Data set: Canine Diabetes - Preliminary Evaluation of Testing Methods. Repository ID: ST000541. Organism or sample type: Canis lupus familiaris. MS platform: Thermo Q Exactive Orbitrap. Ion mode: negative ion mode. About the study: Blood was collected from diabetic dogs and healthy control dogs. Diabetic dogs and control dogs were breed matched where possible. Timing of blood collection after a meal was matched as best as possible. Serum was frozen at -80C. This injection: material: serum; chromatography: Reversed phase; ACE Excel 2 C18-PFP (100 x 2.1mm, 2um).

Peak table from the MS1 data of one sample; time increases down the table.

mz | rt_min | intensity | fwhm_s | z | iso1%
271.050 | 9.21 | 2.3e5 | 3 | - | -
418.138 | 9.21 | 1.2e5 | 3 | - | -
530.279 | 9.21 | 6.1e4 | 5 | - | -
159.103 | 9.21 | 6.0e4 | 17 | - | -
297.992 | 9.21 | 6.0e4 | 4 | - | -
125.097 | 9.21 | 5.9e4 | 2 | - | -
234.974 | 9.21 | 5.1e4 | 7 | - | -
179.035 | 9.21 | 4.6e4 | 4 | - | -
376.008 | 9.21 | 4.5e4 | 4 | - | -
79.957 | 9.21 | 3.4e4 | 6 | - | -
211.007 | 9.21 | 3.3e4 | 4 | - | -
253.144 | 9.21 | 3.1e4 | 3 | - | -
277.067 | 9.22 | 1.2e5 | 3 | - | -
347.125 | 9.22 | 1.0e5 | 3 | - | -
273.171 | 9.22 | 9.6e4 | 5 | 1 | 17
340.041 | 9.22 | 6.1e4 | 3 | - | -
339.037 | 9.22 | 5.5e4 | 3 | - | -
343.212 | 9.22 | 3.3e4 | 5 | - | -
218.979 | 9.24 | 3.6e5 | 5 | 1 | 7
512.268 | 9.24 | 2.0e5 | 3 | 1 | 30
334.024 | 9.24 | 1.0e5 | 3 | - | -
262.026 | 9.24 | 9.2e4 | 3 | - | -
344.654 | 9.24 | 3.2e4 | 8 | - | -
186.113 | 9.25 | 1.2e5 | 4 | - | -
291.055 | 9.25 | 3.9e4 | 4 | - | -
357.055 | 9.27 | 5.4e4 | 5 | - | -
370.169 | 9.27 | 3.9e4 | 4 | 1 | 24
232.995 | 9.28 | 3.6e5 | 4 | 1 | 9
541.265 | 9.28 | 1.3e5 | 4 | - | -
213.075 | 9.28 | 9.3e4 | 4 | - | -
343.140 | 9.28 | 6.5e4 | 4 | - | -
220.098 | 9.30 | 2.0e5 | 4 | - | -
155.071 | 9.30 | 5.7e4 | 4 | - | -
126.995 | 9.30 | 4.5e4 | 4 | - | -
143.071 | 9.30 | 3.2e4 | 23 | - | -
357.101 | 9.31 | 2.9e5 | 3 | 1 | 18
259.119 | 9.31 | 9.6e4 | 4 | - | -
660.342 | 9.31 | 6.7e4 | 4 | 1 | 38
225.077 | 9.31 | 6.2e4 | 3 | - | -
177.059 | 9.31 | 4.6e4 | 3 | - | -
210.945 | 9.31 | 3.7e4 | 5 | - | -
248.990 | 9.33 | 2.3e5 | 5 | 1 | 9
530.279 | 9.33 | 2.1e5 | 3 | 1 | 31
279.033 | 9.34 | 4.0e5 | 4 | 1 | 13
286.073 | 9.34 | 3.3e5 | 4 | - | -
199.097 | 9.34 | 1.3e5 | 6 | 1 | 10
89.043 | 9.36 | 1.1e5 | 3 | - | -
197.082 | 9.36 | 4.1e4 | 3 | - | -
226.018 | 9.36 | 3.4e4 | 6 | - | -
217.018 | 9.37 | 2.5e5 | 10 | 1 | 11
266.994 | 9.37 | 1.6e5 | 6 | - | -
328.965 | 9.37 | 5.6e4 | 5 | - | -
283.986 | 9.37 | 4.7e4 | 8 | - | -
79.957 | 9.37 | 4.6e4 | 6 | - | -
309.111 | 9.37 | 3.5e4 | 3 | - | -
345.228 | 9.37 | 3.3e4 | 5 | - | -
224.002 | 9.37 | 3.2e4 | 20 | - | -
119.050 | 9.38 | 2.2e5 | 6 | 1 | 6
411.073 | 9.38 | 1.4e5 | 5 | 1 | 18
92.025 | 9.38 | 1.2e5 | 18 | - | -
122.036 | 9.38 | 1.1e5 | 3 | - | -
200.093 | 9.38 | 1.0e5 | 4 | - | -
163.063 | 9.38 | 6.7e4 | 3 | - | -
107.025 | 9.38 | 6.4e4 | 3 | - | -
148.052 | 9.38 | 5.2e4 | 3 | - | -
140.047 | 9.38 | 4.9e4 | 3 | - | -
334.982 | 9.38 | 4.5e4 | 5 | - | -
348.149 | 9.38 | 4.4e4 | 4 | - | -
256.966 | 9.38 | 4.0e4 | 5 | - | -
263.129 | 9.38 | 3.9e4 | 3 | - | -
123.020 | 9.38 | 3.2e4 | 6 | - | -
582.272 | 9.40 | 2.9e5 | 3 | 1 | 31
249.007 | 9.40 | 2.4e5 | 11 | 1 | 8
644.243 | 9.40 | 6.4e4 | 3 | - | -
572.243 | 9.40 | 5.2e4 | 3 | - | -
179.071 | 9.40 | 4.8e4 | 4 | - | -
650.259 | 9.40 | 4.7e4 | 3 | - | -
196.007 | 9.40 | 4.2e4 | 6 | - | -
215.039 | 9.40 | 3.5e4 | 4 | - | -
185.118 | 9.40 | 3.1e4 | 3 | - | -
267.992 | 9.41 | 5.7e4 | 19 | - | -
275.150 | 9.41 | 4.0e4 | 2 | - | -
510.253 | 9.42 | 1.2e5 | 3 | 1 | 28
274.980 | 9.42 | 9.5e4 | 6 | - | -
244.982 | 9.42 | 8.2e4 | 6 | - | -
215.092 | 9.42 | 4.2e4 | 4 | - | -
343.086 | 9.44 | 1.8e5 | 4 | 1 | 17
409.223 | 9.44 | 6.8e4 | 3 | - | -
173.082 | 9.44 | 5.6e4 | 4 | - | -
169.087 | 9.45 | 5.6e4 | 8 | - | -
92.928 | 9.45 | 5.4e4 | 41 | - | -
333.008 | 9.45 | 3.7e4 | 5 | - | -
228.994 | 9.47 | 1.5e5 | 4 | - | -
273.171 | 9.47 | 6.1e4 | 4 | - | -
343.212 | 9.48 | 2.5e5 | 5 | 1 | 20
191.075 | 9.48 | 3.5e4 | 6 | - | -
227.093 | 9.50 | 2.2e5 | 4 | 1 | 12
417.159 | 9.50 | 1.6e5 | 4 | 1 | 21
271.155 | 9.50 | 5.8e4 | 4 | - | -
245.048 | 9.50 | 4.9e4 | 4 | - | -
